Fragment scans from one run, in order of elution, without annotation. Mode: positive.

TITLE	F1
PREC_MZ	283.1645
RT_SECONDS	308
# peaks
[95.0905,161]
[105.0746,175]
[107.0903,178]
[119.0892,215]
[133.1056,145]
[144.0674,167]
[145.1057,175]
[159.1213,271]
[178.1026,165]
[196.1049,160]
[197.1107,333]
[200.1180,271]
[203.1059,163]
[205.1124,183]
[206.1171,779]
[214.1160,221]
[215.1232,853]
[223.1201,239]
[224.1289,999]
[232.1252,153]
[233.1324,242]
[269.1090,146]

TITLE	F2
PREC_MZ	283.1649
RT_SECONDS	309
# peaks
[81.0754,199]
[95.0896,184]
[105.0750,271]
[109.1075,165]
[131.0903,164]
[133.1058,174]
[159.1206,240]
[161.1362,166]
[180.0860,167]
[189.0911,185]
[197.1115,261]
[200.1186,202]
[205.1102,692]
[206.1183,460]
[214.1154,865]
[215.1230,756]
[223.1210,992]
[224.1278,999]
[232.1262,625]
[233.1333,185]
[241.1293,208]
[269.1099,187]

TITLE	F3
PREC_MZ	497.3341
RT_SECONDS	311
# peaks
[103.0806,217]
[107.0901,61]
[117.0951,86]
[131.0748,999]
[132.0778,111]
[147.1217,60]
[149.1001,460]
[189.1320,111]
[201.1701,82]
[203.1463,72]
[208.0677,74]
[333.1590,61]
[335.1870,59]
[337.2544,82]
[339.2689,63]
[355.2645,95]
[429.2385,68]
[448.2504,66]
[464.2850,80]
[465.2564,64]
[466.2545,69]
[495.2998,60]

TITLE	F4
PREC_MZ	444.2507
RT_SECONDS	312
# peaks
[94.0703,60]
[120.0864,52]
[122.0654,184]
[123.0679,24]
[124.0805,502]
[124.1173,26]
[138.0959,999]
[139.0989,135]
[140.1119,504]
[141.1156,37]
[207.1524,186]
[209.1676,24]
[233.1686,23]
[235.1477,61]
[251.1793,435]
[252.1826,76]
[253.1943,197]
[254.1968,24]
[279.1736,64]
[355.2671,25]
[429.2330,31]
[444.2501,157]

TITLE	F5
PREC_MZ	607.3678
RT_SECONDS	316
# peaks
[86.1015,11]
[180.1049,20]
[289.1590,17]
[299.1434,14]
[301.1564,17]
[415.2957,11]
[467.2495,43]
[480.2529,68]
[481.2552,24]
[482.2594,11]
[485.2567,50]
[486.2652,21]
[535.2399,13]
[535.3471,207]
[536.3486,63]
[549.3643,11]
[565.2143,22]
[569.2514,12]
[604.3221,11]
[605.3276,29]
[605.3630,29]
[607.3680,999]

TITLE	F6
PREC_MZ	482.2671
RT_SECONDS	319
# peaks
[86.1024,41]
[120.0854,26]
[126.1318,22]
[132.0853,23]
[158.1014,101]
[160.0797,33]
[160.1177,23]
[169.1364,49]
[176.1113,255]
[177.1146,34]
[188.1475,87]
[245.1679,56]
[279.1728,35]
[289.1942,213]
[290.1980,46]
[317.1826,379]
[318.1864,64]
[335.1921,999]
[336.1962,173]
[337.1954,34]
[353.2029,400]
[354.2046,57]

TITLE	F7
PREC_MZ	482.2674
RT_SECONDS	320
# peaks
[86.1026,23]
[158.1009,33]
[169.1363,20]
[176.1111,90]
[188.1478,40]
[241.1582,36]
[289.1943,86]
[317.1824,360]
[318.1845,57]
[335.1925,999]
[336.1952,163]
[337.1958,25]
[353.2029,393]
[354.2063,58]

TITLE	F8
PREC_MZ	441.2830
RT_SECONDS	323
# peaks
[138.0958,25]
[149.1003,43]
[189.1307,29]
[204.1777,36]
[205.1821,33]
[267.2103,41]
[268.2140,53]
[277.2042,27]
[299.0360,26]
[317.1813,394]
[318.1815,40]
[319.1999,25]
[335.1918,999]
[336.1940,195]
[337.1979,33]
[340.2364,40]
[353.2034,356]
[354.2054,73]
[421.3164,22]
[438.3058,22]
[439.3250,22]
[441.2837,623]

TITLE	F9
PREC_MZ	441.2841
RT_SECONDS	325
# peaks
[109.1063,22]
[121.1062,21]
[149.1016,33]
[159.1233,29]
[175.1152,28]
[204.1815,20]
[205.1859,31]
[268.2113,49]
[276.2010,28]
[277.2083,32]
[317.1826,400]
[318.1847,78]
[335.1922,999]
[336.1937,191]
[337.2040,39]
[351.2507,21]
[353.2033,370]
[354.2034,90]
[355.2083,27]
[399.2093,28]
[439.2701,26]
[441.2838,862]

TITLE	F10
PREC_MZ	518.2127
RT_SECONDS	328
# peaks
[166.0895,87]
[168.1062,88]
[179.0982,94]
[180.1042,62]
[214.0362,112]
[228.0518,163]
[393.1295,999]
[394.1326,279]
[395.1281,69]
[413.2372,128]
[429.2320,38]
[431.2524,79]
[447.2453,39]
[447.2932,574]
[448.2970,133]
[449.2588,164]
[450.2610,50]
[467.2722,188]
[468.2743,61]
[497.3266,41]
[515.3342,847]
[516.3402,351]

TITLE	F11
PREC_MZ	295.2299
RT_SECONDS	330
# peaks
[81.0775,84]
[93.0751,158]
[95.0917,113]
[105.0746,90]
[107.0910,109]
[109.1056,63]
[119.0909,75]
[121.1062,139]
[123.0489,999]
[124.0515,79]
[133.1060,64]
[135.1222,129]
[137.0653,63]
[147.1215,100]
[149.1359,58]
[154.0813,125]
[159.1205,59]
[163.0800,76]
[174.0962,174]
[191.0637,73]
[203.1157,112]
[232.1364,71]

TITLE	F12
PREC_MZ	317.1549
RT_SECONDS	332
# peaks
[120.0865,52]
[121.0930,63]
[124.0808,79]
[138.0960,77]
[152.0445,29]
[162.0950,35]
[178.0578,46]
[180.1061,999]
[181.1091,118]
[196.0675,62]
[204.0375,178]
[205.0387,24]
[206.0532,195]
[214.0768,21]
[222.0476,198]
[224.0627,154]
[225.0652,21]
[240.0575,184]
[242.0720,105]
[258.0699,49]

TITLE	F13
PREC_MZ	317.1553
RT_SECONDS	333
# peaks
[97.1077,30]
[120.0870,63]
[121.0935,55]
[124.0806,124]
[134.1030,21]
[138.0955,113]
[149.1373,21]
[152.0431,21]
[166.0900,24]
[178.0588,42]
[180.1062,999]
[181.1089,99]
[196.0688,63]
[204.0365,159]
[206.0533,188]
[207.0553,25]
[222.0485,204]
[224.0620,238]
[240.0573,182]
[241.0638,25]
[242.0735,122]
[258.0663,42]

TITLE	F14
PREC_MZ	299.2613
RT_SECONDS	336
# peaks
[69.0757,361]
[79.0597,265]
[81.0757,458]
[83.0907,362]
[93.0750,577]
[95.0913,999]
[97.1072,431]
[105.0757,377]
[107.0908,476]
[109.1056,708]
[119.0904,364]
[121.1066,501]
[123.1224,288]
[133.1066,507]
[135.1224,433]
[137.1003,213]
[147.1223,423]
[149.1359,233]
[151.1159,193]
[161.1373,340]
[163.1537,209]
[175.1533,200]

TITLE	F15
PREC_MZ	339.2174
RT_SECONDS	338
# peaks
[95.0919,43]
[120.0835,42]
[121.0979,67]
[124.0807,52]
[159.1216,42]
[180.1063,999]
[181.1092,162]
[204.0368,79]
[206.0535,190]
[222.0486,131]
[224.0634,220]
[228.0515,205]
[240.0583,125]
[242.0735,144]
[264.0209,44]
[282.0320,43]
[303.2201,90]
[321.2287,70]
[329.1198,46]
[331.1389,51]
[337.2108,56]
[339.2165,466]

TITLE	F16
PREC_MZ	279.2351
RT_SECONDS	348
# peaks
[81.0764,375]
[91.0591,276]
[93.0749,358]
[95.0907,605]
[105.0746,378]
[107.0902,351]
[109.1054,320]
[119.0905,359]
[121.1053,350]
[133.1062,329]
[135.1217,511]
[145.1059,257]
[147.1221,541]
[161.1356,340]
[170.0828,308]
[177.0897,483]
[184.0972,382]
[197.1045,288]
[216.1302,254]
[225.1362,999]
[253.1146,287]
[271.1244,273]

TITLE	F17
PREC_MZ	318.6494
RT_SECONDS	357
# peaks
[121.1070,127]
[133.1058,112]
[145.1053,102]
[147.1200,125]
[159.1219,135]
[171.1221,101]
[174.0283,148]
[192.0379,170]
[199.1489,99]
[202.0221,260]
[204.0018,118]
[218.0169,101]
[220.0330,219]
[238.0428,266]
[239.1854,116]
[246.0111,240]
[254.0376,107]
[256.0535,151]
[264.0220,562]
[265.0239,99]
[282.0320,999]
[283.0341,107]

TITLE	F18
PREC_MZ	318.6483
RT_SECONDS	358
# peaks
[91.0615,141]
[95.0906,173]
[105.0746,116]
[121.1046,172]
[133.1071,141]
[145.1044,123]
[147.1217,186]
[159.1210,145]
[192.0354,130]
[202.0229,322]
[203.9996,150]
[220.0332,285]
[222.0090,187]
[236.0266,122]
[238.0436,282]
[246.0107,559]
[254.0367,183]
[256.0517,198]
[264.0217,646]
[282.0338,999]
[283.0357,140]
[300.0422,130]

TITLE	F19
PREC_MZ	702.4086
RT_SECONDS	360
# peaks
[86.1016,22]
[116.0751,31]
[229.1610,46]
[287.1785,96]
[288.1815,24]
[315.1715,20]
[333.1838,999]
[334.1871,228]
[361.1814,29]
[402.2393,30]
[446.2678,61]
[474.2626,144]
[475.2694,34]
[587.3405,51]
[588.3522,21]

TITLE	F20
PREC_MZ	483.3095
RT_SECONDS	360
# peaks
[95.0916,47]
[145.1036,47]
[149.1001,145]
[175.1144,84]
[189.1292,48]
[317.1829,166]
[333.2444,90]
[334.2426,40]
[335.1928,407]
[336.1956,140]
[353.2014,143]
[428.2144,57]
[435.2093,41]
[435.2528,75]
[446.2225,51]
[462.3390,45]
[464.2314,46]
[465.3033,76]
[466.3106,50]
[481.2723,63]
[481.3009,67]
[483.3091,999]

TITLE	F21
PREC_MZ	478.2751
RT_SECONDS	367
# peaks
[124.1166,266]
[149.1044,98]
[158.1008,546]
[159.1174,68]
[172.1206,172]
[206.1028,192]
[271.1833,999]
[272.1870,329]
[283.2048,107]
[299.1789,128]
[319.1858,94]
[335.1924,72]
[357.2829,87]
[395.2277,94]
[413.2404,340]
[414.2346,73]
[431.2492,510]
[432.2480,90]
[449.2597,657]
[450.2633,138]
[467.2694,187]
[476.2689,112]

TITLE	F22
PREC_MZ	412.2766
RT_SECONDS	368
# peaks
[95.0908,103]
[107.0905,103]
[109.1067,107]
[119.0901,72]
[121.1055,84]
[133.1057,77]
[135.1211,151]
[147.1198,112]
[149.1369,165]
[161.1365,149]
[163.1512,76]
[175.1526,115]
[195.1422,108]
[201.1683,97]
[215.1828,111]
[221.1580,92]
[247.1731,114]
[261.1874,87]
[275.2055,99]
[357.2817,999]
[358.2853,284]
[395.2298,267]

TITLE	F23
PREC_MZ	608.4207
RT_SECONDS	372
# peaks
[215.1841,34]
[247.1721,45]
[261.1888,35]
[275.2058,34]
[339.2712,44]
[357.2812,999]
[358.2847,268]
[359.2870,51]
[402.2626,44]
[410.2582,39]
[411.2656,68]
[412.2679,36]
[413.2375,55]
[429.2329,127]
[431.2484,221]
[432.2527,73]
[447.2434,319]
[448.2435,52]
[449.2592,391]
[450.2648,117]
[465.2528,65]
[467.2671,103]

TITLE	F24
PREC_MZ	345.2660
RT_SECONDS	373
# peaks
[79.0600,101]
[81.0754,137]
[93.0751,228]
[95.0909,187]
[107.0905,197]
[109.1059,113]
[119.0902,118]
[121.1058,572]
[133.1057,217]
[135.1216,538]
[147.1216,228]
[149.1369,238]
[151.1165,146]
[159.1220,122]
[161.1376,132]
[165.1314,113]
[175.1523,100]
[241.1986,121]
[259.2094,291]
[277.2197,999]
[278.2242,115]
[309.2444,91]

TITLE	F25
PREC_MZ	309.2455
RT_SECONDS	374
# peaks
[81.0759,267]
[91.0596,250]
[93.0742,310]
[95.0904,360]
[107.0902,316]
[109.1064,255]
[119.0894,228]
[121.1060,686]
[133.1037,305]
[135.1204,390]
[145.1066,259]
[149.1374,218]
[151.1148,235]
[159.1196,218]
[186.0269,349]
[202.0216,496]
[220.0332,324]
[222.0459,219]
[230.0158,408]
[248.0265,687]
[266.0369,999]
[277.2224,282]

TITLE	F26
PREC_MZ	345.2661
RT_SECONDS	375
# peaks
[81.0776,100]
[91.0596,100]
[93.0751,235]
[95.0914,250]
[107.0905,223]
[109.1069,140]
[119.0898,141]
[121.1057,618]
[123.1212,104]
[133.1058,248]
[135.1214,526]
[145.1058,114]
[147.1201,196]
[149.1372,269]
[151.1165,166]
[159.1215,167]
[161.1365,133]
[163.1160,108]
[175.1523,102]
[241.1988,143]
[259.2087,242]
[277.2195,999]

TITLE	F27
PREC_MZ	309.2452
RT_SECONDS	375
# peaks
[93.0753,139]
[107.0901,114]
[121.1059,160]
[133.1055,158]
[135.1214,161]
[145.1046,185]
[147.1206,196]
[159.1215,185]
[184.0104,174]
[185.1355,118]
[186.0265,351]
[202.0219,335]
[204.0379,257]
[220.0313,400]
[222.0469,216]
[230.0153,400]
[238.0422,313]
[240.0564,146]
[248.0263,724]
[254.2060,113]
[266.0367,999]
[267.0384,106]

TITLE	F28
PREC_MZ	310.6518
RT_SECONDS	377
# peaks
[105.0748,122]
[107.0902,87]
[119.0896,99]
[145.1059,140]
[147.1208,91]
[159.1211,132]
[184.0110,216]
[185.1365,105]
[186.0265,308]
[199.1526,92]
[202.0216,365]
[204.0372,274]
[220.0319,438]
[222.0470,270]
[230.0153,498]
[238.0421,329]
[239.1823,98]
[240.0579,201]
[248.0268,809]
[249.0303,89]
[266.0363,999]
[267.0399,122]

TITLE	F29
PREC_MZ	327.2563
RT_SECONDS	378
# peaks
[81.0769,115]
[93.0746,166]
[95.0899,115]
[107.0905,121]
[111.1213,86]
[121.1054,87]
[133.1044,89]
[147.1231,69]
[149.1365,63]
[153.0949,250]
[155.1105,124]
[195.1429,332]
[196.1508,111]
[197.1571,95]
[209.1577,101]
[223.1741,123]
[251.2372,70]
[277.2186,75]
[279.2364,999]
[280.2384,131]
[307.2296,292]
[308.2310,105]

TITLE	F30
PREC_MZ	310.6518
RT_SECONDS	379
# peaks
[105.0740,143]
[119.0903,192]
[121.1056,128]
[133.1066,112]
[145.1055,155]
[159.1215,133]
[184.0106,261]
[185.1371,146]
[186.0265,338]
[199.1528,143]
[202.0210,414]
[204.0377,238]
[220.0321,460]
[222.0469,270]
[227.1823,112]
[230.0173,478]
[238.0421,394]
[239.1818,123]
[240.0577,117]
[248.0267,999]
[266.0370,927]
[284.0486,109]

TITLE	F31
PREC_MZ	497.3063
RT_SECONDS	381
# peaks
[119.0915,41]
[126.0312,34]
[131.0761,83]
[137.0654,38]
[209.1211,46]
[230.1231,37]
[259.1422,42]
[317.1806,49]
[335.1914,103]
[349.2076,63]
[353.2017,45]
[367.2182,190]
[368.2250,58]
[385.2276,38]
[431.2493,79]
[449.2591,85]
[461.2931,205]
[461.7903,92]
[479.3118,57]
[495.2539,58]
[495.3059,148]
[497.3073,999]

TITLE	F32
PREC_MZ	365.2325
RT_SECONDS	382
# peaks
[120.0886,37]
[365.2318,999]

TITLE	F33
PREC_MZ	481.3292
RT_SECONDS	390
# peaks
[104.1110,54]
[109.0714,49]
[109.1077,65]
[135.1194,46]
[147.1232,48]
[149.1008,106]
[184.0768,79]
[254.2069,49]
[329.2132,54]
[397.2764,235]
[398.2777,76]
[411.3373,48]
[463.2816,64]
[463.3191,50]
[479.2836,99]
[481.3308,999]

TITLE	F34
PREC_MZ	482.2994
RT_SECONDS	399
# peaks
[109.1060,82]
[123.1222,54]
[149.0990,97]
[161.1384,56]
[163.1109,50]
[165.0979,53]
[173.1363,61]
[184.1161,56]
[189.1340,53]
[230.1228,50]
[308.2974,120]
[333.2430,101]
[397.2703,69]
[407.2107,61]
[441.3403,51]
[446.2862,94]
[480.2848,73]
[482.2986,999]

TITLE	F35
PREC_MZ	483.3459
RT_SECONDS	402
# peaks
[93.0748,8]
[149.0999,14]
[232.1494,11]
[351.1902,12]
[441.2350,8]
[446.2890,17]
[463.2825,11]
[481.3289,137]
[483.3456,999]

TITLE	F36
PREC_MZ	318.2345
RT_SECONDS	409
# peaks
[109.1059,783]
[133.1084,783]
[135.1212,999]
[151.1145,693]

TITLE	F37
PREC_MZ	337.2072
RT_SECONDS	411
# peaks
[147.1206,47]
[180.1063,254]
[206.0542,83]
[218.0520,71]
[224.0616,56]
[229.1376,113]
[236.0625,66]
[242.0718,61]
[242.1452,46]
[254.0742,128]
[273.1664,56]
[285.0944,64]
[289.1572,88]
[301.1570,332]
[302.1614,50]
[303.1028,52]
[319.1958,520]
[320.2015,62]
[321.2453,45]
[327.1075,85]
[335.1861,58]
[337.2069,999]

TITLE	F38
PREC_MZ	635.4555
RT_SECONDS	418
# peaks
[225.0853,22]
[243.0934,46]
[261.1061,49]
[319.1974,78]
[337.2079,742]
[338.2108,153]
[339.2008,23]
[355.2187,999]
[356.2213,206]
[357.2226,31]
[635.4573,56]

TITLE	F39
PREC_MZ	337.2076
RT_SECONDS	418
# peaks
[95.0908,25]
[123.0491,32]
[180.1054,42]
[218.0500,22]
[225.0874,24]
[236.0670,35]
[243.0945,100]
[261.1029,77]
[301.1538,74]
[319.1962,437]
[320.2025,45]
[337.2090,999]

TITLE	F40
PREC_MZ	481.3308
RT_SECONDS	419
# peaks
[86.1031,23]
[104.1118,78]
[105.0736,9]
[125.0038,32]
[166.0681,10]
[181.0310,26]
[184.0766,85]
[187.0417,28]
[189.1312,10]
[224.0985,46]
[240.1038,17]
[280.1510,17]
[317.2488,27]
[318.2573,11]
[337.2059,19]
[343.2211,24]
[375.0495,10]
[420.1357,9]
[445.2759,10]
[478.7812,11]
[479.3150,25]
[481.3304,999]

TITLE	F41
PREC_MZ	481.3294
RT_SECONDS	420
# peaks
[86.1021,40]
[104.1136,95]
[125.0028,41]
[149.0987,30]
[181.0276,18]
[184.0777,139]
[187.0439,14]
[224.0946,83]
[240.1039,33]
[315.2273,13]
[317.2465,43]
[337.2070,16]
[479.2757,28]
[479.3092,28]
[481.3299,999]

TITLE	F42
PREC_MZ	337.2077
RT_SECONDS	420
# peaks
[95.0894,30]
[123.0493,52]
[180.1050,42]
[243.0949,62]
[261.1037,76]
[301.1597,33]
[319.1962,351]
[320.2005,37]
[337.2069,999]

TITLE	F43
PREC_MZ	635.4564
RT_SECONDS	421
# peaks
[131.0742,23]
[243.0925,25]
[261.1021,23]
[319.1987,71]
[335.1934,37]
[337.2080,833]
[338.2087,148]
[353.2061,49]
[355.2171,999]
[356.2222,177]
[357.2223,24]
[373.2227,26]
[633.4355,44]
[635.4553,100]

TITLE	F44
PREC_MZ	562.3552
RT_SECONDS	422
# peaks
[103.0421,13]
[103.0801,12]
[131.0744,130]
[175.1399,19]
[201.1019,40]
[230.1184,22]
[259.1460,15]
[337.2014,13]
[371.2979,23]
[429.2992,55]
[430.3028,14]
[497.3339,14]
[526.3416,269]
[526.8457,185]
[527.3486,60]
[527.8527,16]
[559.2640,26]
[559.3083,21]
[559.3582,26]
[560.3560,21]
[562.3545,999]

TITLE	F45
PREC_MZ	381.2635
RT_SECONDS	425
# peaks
[83.0928,44]
[105.0763,47]
[113.0046,106]
[149.1000,72]
[161.1364,86]
[163.1523,60]
[169.0314,52]
[261.1014,52]
[319.1976,171]
[320.2003,45]
[335.1940,49]
[337.2082,373]
[338.2108,100]
[353.2025,166]
[354.2032,54]
[355.2189,202]
[356.2157,60]
[381.2639,999]

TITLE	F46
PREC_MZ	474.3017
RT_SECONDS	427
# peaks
[95.0901,30]
[107.0896,22]
[131.0751,65]
[135.1192,21]
[165.0957,53]
[189.1280,26]
[201.0999,80]
[203.1142,22]
[230.1226,26]
[319.1930,26]
[335.1945,22]
[337.2065,22]
[371.2906,20]
[390.2751,28]
[413.2523,27]
[426.7863,29]
[430.3019,60]
[431.3098,39]
[438.2897,456]
[438.7908,226]
[439.2964,91]
[474.3018,999]

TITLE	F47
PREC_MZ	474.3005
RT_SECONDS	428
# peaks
[81.0771,33]
[107.0900,56]
[165.0918,44]
[174.0957,32]
[175.1387,32]
[180.0798,35]
[201.1017,53]
[223.1304,36]
[257.1536,32]
[331.2146,34]
[425.2877,44]
[431.3135,32]
[438.2903,330]
[438.7905,200]
[439.2172,36]
[439.2899,63]
[445.2272,36]
[474.3018,999]

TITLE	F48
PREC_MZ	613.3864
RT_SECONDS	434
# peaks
[103.0795,57]
[131.0753,141]
[132.0763,16]
[201.1009,19]
[259.1428,16]
[279.2317,14]
[317.2144,14]
[319.2308,25]
[327.1832,14]
[357.2354,21]
[377.2134,13]
[577.3777,242]
[577.8771,164]
[578.3811,77]
[578.8896,28]
[609.3892,16]
[611.3576,17]
[613.3866,999]

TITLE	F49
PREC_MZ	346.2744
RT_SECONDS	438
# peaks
[179.1452,44]
[346.2751,999]

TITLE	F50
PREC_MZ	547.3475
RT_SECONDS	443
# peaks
[103.0444,20]
[117.0959,37]
[317.1631,10]
[345.2451,12]
[375.2007,27]
[376.2063,12]
[433.2399,23]
[491.2849,20]
[511.3311,15]
[511.8408,11]
[512.3411,13]
[518.3425,31]
[518.8433,9]
[523.3249,15]
[544.3881,13]
[545.3748,20]
[547.3479,999]

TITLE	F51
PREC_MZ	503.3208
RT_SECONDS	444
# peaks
[131.0739,86]
[201.1001,70]
[467.3105,555]
[467.8112,319]
[468.3158,87]
[500.3242,43]
[500.3774,62]
[501.3586,425]
[503.3218,999]

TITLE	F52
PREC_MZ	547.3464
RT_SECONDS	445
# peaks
[103.0442,18]
[117.0963,28]
[175.1357,18]
[187.1133,17]
[345.2558,17]
[355.2185,28]
[511.3352,33]
[519.3466,25]
[544.3171,17]
[545.3522,71]
[547.3497,999]

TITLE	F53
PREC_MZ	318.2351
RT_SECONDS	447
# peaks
[79.0616,197]
[81.0764,542]
[83.0912,197]
[93.0737,207]
[95.0891,406]
[97.1088,188]
[105.0768,233]
[107.0902,252]
[121.1042,199]
[123.1226,519]
[141.1315,999]
[143.0431,184]
[169.0585,279]
[199.0734,197]
[199.1052,252]
[205.0814,214]
[217.0808,182]
[217.1126,288]
[219.1326,186]
[245.1496,188]
[253.2566,318]
[299.2632,182]

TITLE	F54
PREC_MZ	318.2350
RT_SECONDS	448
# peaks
[81.0749,467]
[109.1063,405]
[141.1306,999]
[161.1386,311]
[169.0563,319]

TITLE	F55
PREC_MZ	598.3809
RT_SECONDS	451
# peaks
[87.0501,8]
[97.1076,10]
[103.0465,12]
[107.0903,9]
[117.0954,39]
[118.0996,9]
[131.0761,21]
[151.1515,9]
[175.1378,22]
[281.2518,10]
[299.2613,47]
[361.1879,8]
[362.1882,8]
[419.2229,9]
[462.2752,11]
[464.2819,10]
[477.2729,10]
[562.3757,41]
[562.8768,44]
[569.3831,15]
[596.2869,11]
[598.3822,999]

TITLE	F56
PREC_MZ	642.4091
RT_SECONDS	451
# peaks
[103.0448,11]
[117.0958,34]
[131.0742,15]
[175.1358,16]
[233.1743,13]
[313.1961,9]
[321.2405,13]
[332.0968,9]
[333.1534,10]
[339.2256,10]
[343.2261,63]
[344.2318,16]
[346.2759,12]
[355.2166,19]
[565.3151,10]
[606.3950,31]
[606.8611,11]
[606.9083,12]
[613.4056,21]
[613.9099,13]
[640.4183,10]
[642.4088,999]

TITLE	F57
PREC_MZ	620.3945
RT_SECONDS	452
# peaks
[87.0490,10]
[117.0960,47]
[131.0738,12]
[157.1282,10]
[175.1355,22]
[233.1763,14]
[321.2431,153]
[322.2488,33]
[347.1721,10]
[355.2166,10]
[389.2602,10]
[405.2151,18]
[463.2589,10]
[521.2945,11]
[579.3353,13]
[584.3906,37]
[584.8881,31]
[585.3845,13]
[591.3915,15]
[592.3989,10]
[617.4384,15]
[620.3953,999]

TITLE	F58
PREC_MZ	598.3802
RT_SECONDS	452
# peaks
[103.0449,15]
[117.0946,45]
[131.0735,9]
[157.1241,9]
[175.1371,35]
[205.1100,7]
[233.1781,9]
[299.2628,19]
[313.1999,11]
[361.1845,12]
[419.2301,11]
[477.2744,6]
[535.3101,13]
[545.3710,6]
[562.3676,20]
[562.8718,13]
[569.3801,18]
[569.8810,15]
[593.3483,9]
[595.2885,8]
[596.2976,7]
[598.3821,999]

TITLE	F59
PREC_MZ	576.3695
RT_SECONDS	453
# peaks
[103.0435,23]
[108.0913,10]
[117.0948,31]
[157.1281,8]
[175.1374,17]
[186.1247,11]
[233.1757,13]
[313.2039,8]
[317.1576,10]
[371.2405,9]
[375.2090,9]
[389.2490,9]
[491.2727,14]
[540.3596,35]
[540.8623,14]
[541.3552,10]
[547.3631,24]
[547.8675,17]
[549.3298,11]
[573.3411,9]
[576.3691,999]

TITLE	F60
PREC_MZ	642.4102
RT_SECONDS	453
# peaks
[86.1033,23]
[103.0428,19]
[117.0943,22]
[175.1375,31]
[186.1530,79]
[196.1373,262]
[197.1425,33]
[214.1477,200]
[215.1517,27]
[233.1779,19]
[314.1978,85]
[315.2012,30]
[343.2237,71]
[391.1904,22]
[427.2839,43]
[449.2398,20]
[527.3329,52]
[528.3377,30]
[606.3584,20]
[606.4019,40]
[640.4129,30]
[642.4092,999]

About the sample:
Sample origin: Mus musculus
MS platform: impact
Sample: treatment: Trypanosoma cruzi infection (CL+Luc); time: day 64 post-infection; extract: 50% methanol; method: LC-MS C18 positive ESI, maXis Impact; material: feces; latitude and longitude as deposited: 32.84 N, 117.26 W; infection phase: post; health: Chagas disease (infected)
Accession: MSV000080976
